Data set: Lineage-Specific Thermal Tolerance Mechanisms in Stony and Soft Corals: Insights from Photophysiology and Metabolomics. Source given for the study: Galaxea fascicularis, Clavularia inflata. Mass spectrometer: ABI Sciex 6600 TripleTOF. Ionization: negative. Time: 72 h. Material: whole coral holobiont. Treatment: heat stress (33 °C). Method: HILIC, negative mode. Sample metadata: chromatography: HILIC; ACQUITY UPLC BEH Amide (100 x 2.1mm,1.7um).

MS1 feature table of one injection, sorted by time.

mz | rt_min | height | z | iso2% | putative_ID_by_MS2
684.4833 | 0.61 | 5.0e4 | - | - |
303.2338 | 0.63 | 1.2e7 | 1 | - |
331.2643 | 0.63 | 8.1e6 | 1 | 5 | C22H35O2-
255.2333 | 0.63 | 4.2e6 | 1 | 6 |
413.2908 | 0.63 | 3.2e6 | 1 | 5 |
253.2176 | 0.63 | 3.0e6 | 1 | - |
301.2177 | 0.63 | 3.0e6 | 1 | - |
281.2486 | 0.63 | 2.0e6 | 1 | - |
327.2326 | 0.63 | 2.0e6 | 1 | - |
722.5129 | 0.63 | 1.8e6 | 1 | 20 | C41H74NO7P [M-H]-
345.2437 | 0.63 | 1.2e6 | 1 | - |
275.2020 | 0.63 | 1.2e6 | 1 | - |
750.5413 | 0.63 | 1.2e6 | 1 | 26 | C43H78NO7P [M-H]-
317.2120 | 0.63 | 1.2e6 | 1 | - |
279.2331 | 0.63 | 1.1e6 | 1 | - |
227.2016 | 0.63 | 1.1e6 | 1 | 5 |
305.2461 | 0.63 | 1.1e6 | 1 | - |
283.2632 | 0.63 | 1.0e6 | - | - |
363.2536 | 0.63 | 9.0e5 | 1 | - | C22H35O4-
329.2482 | 0.63 | 8.5e5 | 1 | - |
748.5274 | 0.63 | 6.0e5 | 1 | - | C43H76NO7P [M-H]-
347.2582 | 0.63 | 5.4e5 | 1 | - | C22H35O3-
765.4815 | 0.63 | 5.0e5 | - | - |
827.4943 | 0.63 | 5.0e5 | 1 | - |
720.4961 | 0.63 | 4.5e5 | 1 | - |
829.5076 | 0.63 | 4.5e5 | - | - |
307.2630 | 0.63 | 4.5e5 | 1 | - |
855.5245 | 0.63 | 4.4e5 | - | - |
277.2169 | 0.63 | 4.3e5 | 1 | - |
853.5097 | 0.63 | 3.8e5 | 1 | - |
359.2219 | 0.63 | 3.3e5 | 1 | - |
315.1960 | 0.63 | 3.1e5 | 1 | - |
343.2270 | 0.63 | 3.0e5 | 1 | - |
341.2110 | 0.63 | 2.7e5 | - | - |
349.2733 | 0.63 | 2.0e5 | - | - |
767.4790 | 0.63 | 1.7e5 | 1 | - |
259.2425 | 0.63 | 1.6e5 | - | - |
746.5126 | 0.63 | 1.3e5 | 1 | - |
309.2790 | 0.63 | 1.2e5 | - | - |
397.2953 | 0.63 | 1.0e5 | - | - |
812.5570 | 0.63 | 1.0e5 | - | - |
860.5966 | 0.63 | 9.2e4 | 1 | - |
769.4885 | 0.63 | 7.0e4 | 1 | - |
813.5478 | 0.63 | 6.7e4 | - | - |
268.0820 | 0.63 | 6.6e4 | - | - | C12H14NO6-
381.2659 | 0.63 | 6.1e4 | - | - |
844.5990 | 0.63 | 5.7e4 | 1 | - |
321.2407 | 0.63 | 5.3e4 | - | - |
411.2375 | 0.63 | 5.1e4 | - | - |
112.0404 | 0.63 | 5.0e4 | - | - |
293.2479 | 0.63 | 4.7e4 | - | - |
311.2949 | 0.63 | 4.0e4 | - | - |
394.2950 | 0.63 | 3.7e4 | - | - |
365.2689 | 0.64 | 1.0e6 | 1 | - | C22H37O4-
335.2225 | 0.64 | 7.5e5 | 1 | - | C20H31O4-
319.2271 | 0.64 | 5.0e5 | 1 | - |
385.2581 | 0.64 | 3.4e5 | 1 | - |
333.2065 | 0.64 | 3.3e5 | 1 | - | C20H29O4-
854.6253 | 0.64 | 2.5e5 | 1 | - | C46H86NO7P [M+CH3COO]-
225.1856 | 0.64 | 2.3e5 | - | - |
361.2369 | 0.64 | 2.1e5 | 1 | - |
289.1806 | 0.64 | 1.7e5 | - | - |
852.6085 | 0.64 | 1.5e5 | 1 | - |
337.2364 | 0.64 | 1.5e5 | 1 | - |
325.2022 | 0.64 | 1.2e5 | - | - |
383.2068 | 0.64 | 8.3e4 | - | - |
291.1951 | 0.64 | 8.0e4 | - | - |
379.2478 | 0.64 | 6.7e4 | - | - |
810.5671 | 0.64 | 5.2e4 | - | - |
816.5702 | 0.64 | 5.2e4 | - | - |
850.5913 | 0.65 | 6.9e4 | - | - |
367.2115 | 0.65 | 4.4e4 | 1 | - |
351.2162 | 0.65 | 4.0e4 | 1 | - |
571.3091 | 0.66 | 2.1e5 | 1 | 13 |
569.2940 | 0.66 | 1.8e5 | 1 | - |
307.1906 | 0.66 | 1.7e5 | 1 | - |
509.2746 | 0.66 | 1.5e5 | 1 | - |
217.0026 | 0.66 | 1.4e5 | 1 | - |
201.0255 | 0.66 | 1.4e5 | 1 | 16 |
511.2890 | 0.66 | 1.2e5 | 1 | - |
349.2006 | 0.66 | 4.3e4 | 1 | - |
657.4955 | 0.67 | 1.3e5 | 1 | 12 |
1017.5729 | 0.67 | 8.2e4 | 1 | 30 |
864.5717 | 0.67 | 6.1e4 | 1 | - |
826.5942 | 0.68 | 6.9e5 | 1 | 22 | C46H85NO9P-
824.5793 | 0.68 | 3.0e5 | 1 | - |
856.6293 | 0.68 | 6.8e4 | - | - |
957.5534 | 0.68 | 4.3e4 | 1 | 24 |
829.5867 | 0.69 | 9.4e4 | 1 | 26 |
858.6017 | 0.69 | 5.7e4 | 1 | - |
814.5539 | 0.69 | 5.1e4 | - | - |
868.6052 | 0.69 | 4.5e4 | 1 | - |
802.5602 | 0.69 | 4.3e4 | 1 | - |
840.5743 | 0.69 | 3.8e4 | - | - |
991.5570 | 0.71 | 4.4e4 | - | - |
574.2836 | 0.72 | 5.0e4 | 1 | - |
547.2611 | 0.72 | 5.0e4 | 1 | 35 |
545.2491 | 0.72 | 3.8e4 | 1 | - |
572.2700 | 0.76 | 4.9e4 | 1 | - |
931.5389 | 0.76 | 3.7e4 | 1 | - |
409.3094 | 0.77 | 2.3e5 | 1 | 8 |
407.2932 | 0.77 | 4.2e4 | 1 | - |
331.2639 | 0.78 | 5.7e6 | 1 | 6 | C22H35O2-
329.2471 | 0.79 | 6.2e5 | 1 | - |
303.2333 | 0.80 | 1.1e7 | 1 | - | C20H32O2 [M-H]-
305.2456 | 0.80 | 1.0e6 | 1 | - |
307.2628 | 0.80 | 5.1e5 | 1 | - |
349.2735 | 0.80 | 1.9e5 | 1 | - |
259.2421 | 0.80 | 1.4e5 | 1 | - |
309.2785 | 0.80 | 1.1e5 | 1 | - |
630.4419 | 0.80 | 7.7e4 | - | - |
629.4530 | 0.80 | 6.0e4 | - | - |
293.2472 | 0.80 | 4.9e4 | - | - |
302.2719 | 0.80 | 4.7e4 | - | - |
813.5171 | 0.80 | 3.8e4 | - | - |
483.2922 | 0.80 | 3.7e4 | 1 | - |
815.5264 | 0.80 | 3.6e4 | 1 | - |
301.2173 | 0.81 | 3.5e6 | 1 | - |
281.2483 | 0.81 | 2.5e6 | 1 | - |
279.2328 | 0.81 | 1.4e6 | 1 | - |
283.2622 | 0.81 | 1.4e6 | 1 | 2 |
631.4544 | 0.81 | 3.7e4 | - | - |
327.2329 | 0.82 | 2.2e6 | 1 | - |
275.2019 | 0.82 | 2.2e6 | 1 | - |
277.2167 | 0.82 | 5.8e5 | 1 | - |
267.2325 | 0.82 | 4.6e4 | - | - |
258.2321 | 0.82 | 4.1e4 | - | - |
255.2335 | 0.83 | 8.9e6 | 1 | - |
253.2177 | 0.83 | 6.4e6 | 1 | - |
251.2012 | 0.83 | 6.6e5 | 1 | - |
644.4551 | 0.83 | 7.1e4 | 1 | 26 |
241.2165 | 0.83 | 6.4e4 | - | - |
377.2688 | 0.83 | 5.2e4 | - | - |
411.3100 | 0.83 | 4.3e4 | - | - |
417.2836 | 0.83 | 4.3e4 | - | - |
524.2763 | 0.83 | 3.6e4 | 1 | - |
227.2020 | 0.84 | 4.6e6 | 1 | - |
856.5038 | 0.84 | 5.4e5 | - | - |
831.4797 | 0.84 | 5.1e5 | 1 | 45 |
855.5238 | 0.84 | 4.7e5 | - | - |
853.5098 | 0.84 | 3.8e5 | 1 | - |
858.4992 | 0.84 | 3.6e5 | 1 | 18 |
1023.7134 | 0.84 | 2.9e5 | 1 | - |
1021.6956 | 0.84 | 1.9e5 | - | - |
793.4910 | 0.84 | 1.8e5 | 1 | - |
1049.7279 | 0.84 | 1.8e5 | 1 | 75 |
795.5025 | 0.84 | 1.7e5 | 1 | 14 |
249.1848 | 0.84 | 1.0e5 | - | - |
1047.7122 | 0.84 | 8.2e4 | - | - |
537.3066 | 0.84 | 7.5e4 | - | - |
616.4233 | 0.84 | 5.6e4 | - | - |
143.0347 | 0.84 | 4.5e4 | - | - | C6H7O4-
1071.7116 | 0.84 | 4.3e4 | - | - |
371.2443 | 0.84 | 4.0e4 | - | - |
225.1863 | 0.85 | 9.1e5 | 1 | - |
829.5050 | 0.85 | 6.2e5 | - | - |
827.4945 | 0.85 | 5.5e5 | 1 | - |
346.2471 | 0.85 | 2.9e5 | - | - |
805.4643 | 0.85 | 2.7e5 | 1 | 41 |
767.4748 | 0.85 | 2.2e5 | 1 | - |
803.4528 | 0.85 | 2.1e5 | 1 | - |
660.4863 | 0.85 | 1.6e5 | 1 | 9 |
769.4864 | 0.85 | 1.5e5 | - | - |
997.6934 | 0.85 | 1.0e5 | - | - |
511.2894 | 0.85 | 9.5e4 | 1 | 7 |
658.4727 | 0.85 | 7.0e4 | 1 | - |
781.4585 | 0.85 | 4.6e4 | - | - |
809.4847 | 0.85 | 4.6e4 | - | - |
810.4911 | 0.85 | 4.3e4 | 1 | - |
632.4547 | 0.86 | 3.3e5 | 1 | 12 |
343.2267 | 0.86 | 1.6e5 | 1 | - |
199.1705 | 0.86 | 9.9e4 | - | - |
604.4243 | 0.87 | 7.1e4 | 1 | - |
349.2386 | 0.87 | 5.8e4 | - | - |
441.3193 | 0.87 | 3.9e4 | - | - |
345.2439 | 0.88 | 1.2e6 | - | - |
363.2540 | 0.88 | 4.3e5 | 1 | - |
341.2118 | 0.88 | 2.7e5 | 1 | - |
826.5944 | 0.88 | 1.3e5 | 1 | 32 |
824.5797 | 0.88 | 4.8e4 | 1 | - |
381.2633 | 0.88 | 4.8e4 | 1 | - |
201.0254 | 0.88 | 4.6e4 | 1 | 15 |
854.6253 | 0.88 | 4.4e4 | 1 | - |
569.2949 | 0.88 | 4.1e4 | 1 | - |
571.3087 | 0.88 | 3.9e4 | - | - |
361.2375 | 0.90 | 5.7e4 | 1 | - |
413.2910 | 0.91 | 4.8e6 | 1 | 4 |
317.2124 | 0.91 | 6.3e5 | 1 | - |
325.2018 | 0.91 | 1.9e5 | 1 | - | C18H29O5-
273.1857 | 0.91 | 9.9e4 | 1 | - |
495.2842 | 0.91 | 5.2e4 | 1 | 22 |
217.0026 | 0.91 | 5.0e4 | - | - |
449.2649 | 0.91 | 4.9e4 | 1 | 30 |
365.2691 | 0.92 | 5.9e5 | 1 | 3 | C22H37O4-
397.2949 | 0.92 | 1.2e5 | 1 | - |
357.1731 | 0.92 | 4.0e4 | 1 | - |
347.2586 | 0.93 | 5.1e5 | 1 | - |
315.1960 | 0.93 | 1.9e5 | 1 | - |
385.2592 | 0.96 | 3.2e5 | 1 | 6 |
846.4967 | 0.96 | 7.7e4 | 1 | - |
1013.4666 | 0.96 | 6.1e4 | 1 | 27 |
1011.4636 | 0.96 | 5.6e4 | 1 | - |
415.1441 | 0.96 | 3.7e4 | - | - |
493.1618 | 0.96 | 3.6e4 | 1 | - |
687.1996 | 0.98 | 6.3e4 | 1 | 9 |
685.2009 | 0.98 | 5.7e4 | 1 | - |
443.1764 | 0.98 | 4.3e4 | 1 | 96 |
1037.4783 | 0.99 | 6.8e4 | 1 | 90 |
80.9171 | 1.00 | 1.3e6 | - | - |
593.2143 | 1.00 | 1.3e5 | 1 | 12 |
589.1994 | 1.00 | 9.6e4 | 1 | - |
848.5007 | 1.00 | 6.2e4 | 1 | - |
78.9194 | 1.01 | 1.2e6 | - | - |
591.2080 | 1.01 | 2.2e5 | 1 | - |
876.5378 | 1.02 | 3.7e4 | 1 | - |
319.2272 | 1.04 | 2.9e5 | 1 | - |
301.2163 | 1.04 | 4.1e4 | 1 | - |
289.1801 | 1.05 | 9.9e4 | 1 | - |
366.2715 | 1.05 | 7.1e4 | 1 | - |
463.1308 | 1.09 | 5.5e4 | 1 | 97 |
359.2215 | 1.10 | 7.1e4 | 1 | - |
258.9818 | 1.14 | 6.6e4 | 1 | 104 |
267.9818 | 1.14 | 6.0e4 | 1 | 108 |
229.0141 | 1.16 | 1.0e5 | - | - |
227.0234 | 1.18 | 1.1e6 | 1 | - |
335.2227 | 1.18 | 6.7e5 | 1 | - |
391.2226 | 1.18 | 3.7e4 | 1 | - |
337.2356 | 1.19 | 7.6e4 | 1 | - |
367.2114 | 1.20 | 5.6e4 | 1 | 6 |
248.9738 | 1.21 | 9.3e5 | - | - |
333.2066 | 1.21 | 3.0e5 | 1 | - |
865.5125 | 1.21 | 5.1e4 | 1 | 24 |
311.1854 | 1.21 | 4.7e4 | 1 | - |
125.0349 | 1.27 | 1.0e5 | 1 | - |
291.1957 | 1.30 | 5.9e4 | 1 | - | C18H27O3-
405.2756 | 1.32 | 5.9e4 | 1 | - |
379.2478 | 1.32 | 3.7e4 | 1 | - |
363.2531 | 1.33 | 4.4e4 | - | - | C22H35O4-
813.4835 | 1.33 | 3.9e4 | 1 | 31 |
161.0455 | 1.35 | 2.2e5 | - | - |
143.0349 | 1.35 | 8.8e4 | - | - | C6H7O4-
365.1961 | 1.35 | 4.2e4 | 1 | - |
113.0242 | 1.36 | 3.8e4 | 1 | - |
377.2443 | 1.39 | 1.2e5 | 1 | - |
810.5724 | 1.39 | 6.5e4 | 1 | 30 |
750.5502 | 1.40 | 2.9e5 | 1 | - |
813.5452 | 1.40 | 1.5e5 | 1 | 16 |
793.5124 | 1.40 | 1.1e5 | 1 | 20 |
772.5141 | 1.40 | 4.4e4 | 1 | - |
61.9889 | 1.41 | 1.5e5 | - | - |
786.5263 | 1.41 | 7.9e4 | 1 | 46 |
862.5789 | 1.41 | 4.0e4 | 1 | - |
307.1912 | 1.44 | 2.6e5 | 1 | - | C18H27O4-
111.0204 | 1.45 | 2.1e5 | 1 | - |
736.5359 | 1.45 | 1.1e5 | 1 | 14 |
765.4820 | 1.46 | 5.4e5 | 1 | 16 |
763.4675 | 1.46 | 4.4e5 | 1 | - |
799.5314 | 1.46 | 7.2e4 | 1 | 15 |
623.3211 | 1.48 | 7.2e4 | 1 | 15 |
621.3006 | 1.48 | 4.4e4 | 1 | - |
265.1471 | 1.49 | 4.9e4 | 1 | - |
573.3156 | 1.56 | 6.7e4 | - | - |
571.3111 | 1.58 | 4.8e5 | - | - |
511.2897 | 1.58 | 3.6e5 | 1 | 10 |
572.2907 | 1.58 | 3.1e5 | 1 | 69 |
569.2953 | 1.58 | 2.9e5 | 1 | - |
509.2744 | 1.58 | 2.8e5 | 1 | - |
547.2636 | 1.58 | 2.2e5 | 1 | 35 |
545.2510 | 1.58 | 1.4e5 | 1 | - |
557.2860 | 1.58 | 4.3e4 | 1 | 13 |
275.2010 | 1.58 | 3.7e4 | 1 | - |
365.2688 | 1.61 | 2.5e5 | 1 | 3 | C22H37O4-
383.2792 | 1.61 | 1.2e5 | 1 | 4 |
335.2224 | 1.62 | 1.7e5 | 1 | - |
241.0825 | 1.66 | 5.3e4 | 1 | - |
215.0322 | 1.66 | 3.9e4 | - | - |
951.5699 | 1.68 | 7.6e4 | 1 | 22 |
935.5739 | 1.73 | 4.1e4 | 1 | 41 |
748.5269 | 1.77 | 7.5e4 | 1 | - | C43H76NO7P [M-H]-
169.0870 | 1.78 | 1.4e5 | 1 | - |
613.2850 | 1.78 | 7.0e4 | 1 | - |
572.2725 | 1.80 | 1.8e5 | 1 | - |
873.6406 | 1.81 | 9.8e4 | 1 | 16 |
808.6287 | 1.81 | 8.3e4 | 1 | - | C47H87NO9 [M-H]-
870.6627 | 1.81 | 7.8e4 | - | - |
914.6544 | 1.81 | 3.7e4 | 1 | 15 |
722.5125 | 1.82 | 2.5e5 | 1 | - | C41H74NO7P [M-H]-
810.6442 | 1.82 | 1.5e5 | 1 | 15 | C47H88NO9-
846.6158 | 1.82 | 1.0e5 | 1 | 26 |
871.6353 | 1.82 | 8.8e4 | 1 | - |
796.6288 | 1.82 | 8.6e4 | 1 | 14 |
856.6398 | 1.82 | 7.6e4 | - | - |
720.4957 | 1.82 | 6.8e4 | 1 | - |
859.6219 | 1.82 | 6.3e4 | 1 | 19 |
857.6208 | 1.82 | 5.7e4 | - | - |
832.5979 | 1.82 | 4.6e4 | 1 | 34 | C46H87ClNO9-
844.6091 | 1.82 | 4.2e4 | - | - |
794.6114 | 1.82 | 4.0e4 | 1 | - |
782.6140 | 1.84 | 1.9e5 | 1 | 14 | C45H85NO9 [M-H]-
854.6266 | 1.84 | 1.6e5 | 1 | - | C48H89NO9P-
845.6094 | 1.84 | 1.1e5 | - | - |
852.6093 | 1.84 | 7.9e4 | 1 | - |
818.5869 | 1.84 | 7.5e4 | 1 | 42 | C45H85ClNO9-
842.6329 | 1.84 | 7.4e4 | 1 | - |
337.2368 | 1.84 | 4.9e4 | 1 | - | C20H33O4-
886.6250 | 1.84 | 4.2e4 | 1 | 19 |
850.5952 | 1.84 | 4.2e4 | 1 | - | C46H85NNaO11-
858.6061 | 1.84 | 4.1e4 | - | - |
752.5556 | 1.85 | 6.2e4 | 1 | - |
724.5225 | 1.85 | 5.3e4 | 1 | - |
351.2168 | 1.85 | 5.2e4 | 1 | - | C20H31O5-
864.5747 | 1.85 | 4.8e4 | 1 | - |
826.5951 | 1.88 | 4.7e5 | 1 | 26 | C46H85NO9P-
829.5878 | 1.88 | 6.9e4 | - | - |
754.5797 | 1.88 | 5.9e4 | 1 | 11 |
349.2011 | 1.88 | 4.4e4 | 1 | - |
367.2112 | 1.89 | 5.1e4 | 1 | - |
824.5797 | 1.90 | 1.9e5 | 1 | - | C46H83NO9P-
726.5498 | 1.91 | 1.3e5 | 1 | 12 | C41H76NO9-
789.5454 | 1.91 | 7.8e4 | 1 | - |
830.5762 | 1.91 | 6.3e4 | - | - |
762.5262 | 1.91 | 4.5e4 | 1 | 54 |
786.5700 | 1.91 | 3.8e4 | 1 | 20 |
335.2224 | 1.92 | 3.5e5 | 1 | 3 | C20H31O4-
957.5554 | 1.92 | 6.9e4 | 1 | 26 |
712.5343 | 1.92 | 6.8e4 | 1 | 24 | C40H74NO9-
811.5654 | 1.92 | 4.9e4 | - | - |
812.5665 | 1.92 | 4.9e4 | 1 | - |
381.2631 | 1.94 | 5.7e4 | 1 | 5 |
775.5302 | 1.94 | 5.5e4 | 1 | 27 |
931.5403 | 1.96 | 4.9e4 | - | - |
991.5595 | 1.98 | 6.2e4 | 1 | 55 |
812.5463 | 1.98 | 4.0e4 | 1 | - |
994.5392 | 2.00 | 3.7e4 | 1 | 37 |
172.0070 | 2.06 | 1.5e5 | - | - |
173.0090 | 2.06 | 3.8e4 | - | - |
345.0215 | 2.07 | 5.3e4 | 1 | - |
217.0031 | 2.11 | 1.2e5 | - | - |
201.0253 | 2.11 | 9.2e4 | - | - |
667.2028 | 2.11 | 4.9e4 | - | - |
620.3781 | 2.16 | 5.7e4 | - | - |
1069.5539 | 2.17 | 7.1e4 | 1 | 29 |
464.3121 | 2.18 | 9.1e4 | - | - | C23H48NO6P [M-H]-
657.2460 | 2.19 | 7.7e4 | 1 | 43 |
621.2691 | 2.21 | 4.9e4 | 1 | 12 |
936.5749 | 2.21 | 4.1e4 | 1 | 28 |
171.1023 | 2.22 | 5.4e4 | - | - |
930.6081 | 2.23 | 9.9e4 | 1 | 35 |
1017.5727 | 2.23 | 7.6e4 | 1 | 32 |
957.5560 | 2.23 | 5.5e4 | 1 | 27 |
776.5582 | 2.26 | 4.6e4 | 1 | - | C45H80NO7P [M-H]-
878.6217 | 2.26 | 3.9e4 | 1 | - |
892.6041 | 2.26 | 3.6e4 | 1 | - | C50H87NO10P-
750.5447 | 2.27 | 2.0e6 | 1 | - | C43H77NO7P-
882.6533 | 2.27 | 4.5e4 | 1 | 21 |
748.5293 | 2.28 | 1.0e6 | 1 | - | C43H76NO7P [M-H]-
854.6264 | 2.28 | 4.6e5 | 1 | 22 | C46H86NO7P [M+CH3COO]-
852.6094 | 2.28 | 2.6e5 | 1 | - |
746.5114 | 2.28 | 1.6e5 | 1 | - |
850.5949 | 2.28 | 1.3e5 | 1 | - |
778.5734 | 2.28 | 8.7e4 | 1 | - | C45H81NO7P-
736.5262 | 2.28 | 7.8e4 | 1 | 20 |
896.6358 | 2.28 | 6.8e4 | 1 | 18 |
857.6165 | 2.28 | 4.6e4 | - | - |
722.5138 | 2.29 | 3.3e6 | 1 | 14 | C41H74NO7P [M-H]-
864.5742 | 2.29 | 1.1e5 | 1 | - | C48H83NO10P-
826.5958 | 2.30 | 1.3e6 | 1 | 22 | C46H85NO9P-
720.4974 | 2.30 | 6.9e5 | 1 | - |
868.6053 | 2.30 | 7.1e4 | 1 | 26 |
902.5748 | 2.30 | 6.5e4 | 1 | - |
824.5814 | 2.31 | 5.7e5 | 1 | - |
752.5558 | 2.31 | 3.9e5 | 1 | 13 |
858.6071 | 2.32 | 8.3e4 | 1 | - |
780.5860 | 2.32 | 5.4e4 | 1 | - |
838.5663 | 2.32 | 4.5e4 | 1 | - |
657.4958 | 2.33 | 8.2e4 | 1 | 12 |
794.5685 | 2.33 | 5.5e4 | 1 | - |
842.5869 | 2.33 | 4.2e4 | 1 | - |
830.6132 | 2.34 | 9.8e4 | - | - |
436.2815 | 2.34 | 8.5e4 | 1 | 4 | C21H43NO6P-
798.5595 | 2.34 | 7.4e4 | 1 | - |
800.5727 | 2.34 | 6.8e4 | 1 | - |
812.5461 | 2.35 | 1.6e5 | 1 | - |
804.6072 | 2.35 | 1.2e5 | 1 | 25 |
814.5575 | 2.35 | 1.1e5 | 1 | - |
802.5896 | 2.35 | 9.2e4 | 1 | - |
844.6028 | 2.35 | 6.1e4 | 1 | 36 |
816.5721 | 2.37 | 1.1e5 | 1 | - |
818.5862 | 2.37 | 8.7e4 | 1 | 19 |
776.5771 | 2.38 | 4.1e4 | 1 | - | C40H80NO7P [M+CH3COO]-
790.5595 | 2.39 | 7.6e4 | 1 | 36 |
242.0693 | 2.41 | 5.6e4 | 1 | 7 |
860.5988 | 2.44 | 1.5e5 | 1 | 26 |
168.0332 | 2.45 | 1.6e5 | 1 | 6 | C4H10NO4S-
1046.5692 | 2.45 | 4.2e4 | 1 | 32 |
1043.5878 | 2.45 | 4.0e4 | 1 | - |
180.0328 | 2.45 | 3.7e4 | 1 | - | C5H10NO4S-
957.5560 | 2.46 | 1.9e5 | 1 | 29 |
832.5685 | 2.46 | 1.8e5 | 1 | 21 |
955.5391 | 2.46 | 5.8e4 | 1 | - |
